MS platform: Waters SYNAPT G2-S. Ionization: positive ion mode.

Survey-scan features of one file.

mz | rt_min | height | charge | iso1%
190.988 | 1.10 | 9.3e2 | - | -
168.979 | 1.10 | 6.4e2 | - | -
123.280 | 1.10 | 5.0e2 | - | -
171.982 | 1.10 | 4.9e2 | - | -
275.566 | 1.10 | 4.9e2 | - | -
192.008 | 1.10 | 2.8e2 | - | -
315.999 | 1.18 | 1.5e3 | - | -
373.054 | 1.18 | 1.4e3 | - | -
225.967 | 1.18 | 1.4e3 | - | -
211.943 | 1.18 | 1.2e3 | - | -
239.982 | 1.18 | 1.1e3 | - | -
358.009 | 1.18 | 7.5e2 | - | -
167.974 | 1.18 | 7.2e2 | - | -
218.866 | 1.18 | 4.1e2 | - | -
123.330 | 1.18 | 3.9e2 | - | -
237.967 | 1.18 | 3.5e2 | - | -
329.028 | 1.24 | 1.4e3 | - | -
169.931 | 1.24 | 2.7e2 | - | -
275.006 | 1.32 | 1.6e3 | - | -
176.066 | 1.32 | 1.6e3 | - | -
132.102 | 1.32 | 1.5e3 | - | -
138.970 | 1.32 | 1.3e3 | - | -
246.959 | 1.32 | 1.1e3 | - | -
145.966 | 1.32 | 6.8e2 | - | -
171.946 | 1.32 | 4.8e2 | - | -
175.977 | 1.38 | 1.4e3 | - | -
157.966 | 1.38 | 1.3e3 | - | -
203.972 | 1.38 | 8.4e2 | - | -
253.952 | 1.38 | 7.8e2 | - | -
235.943 | 1.38 | 6.9e2 | - | -
140.987 | 1.38 | 6.4e2 | - | -
113.977 | 1.38 | 5.1e2 | - | -
168.918 | 1.38 | 4.7e2 | - | -
177.127 | 1.38 | 2.5e2 | - | -
100.932 | 1.38 | 2.4e2 | - | -
165.923 | 1.38 | 2.2e2 | - | -
175.048 | 1.46 | 1.6e3 | - | -
138.042 | 1.46 | 1.4e3 | - | -
276.144 | 1.46 | 1.4e3 | - | -
296.903 | 1.46 | 6.3e2 | - | -
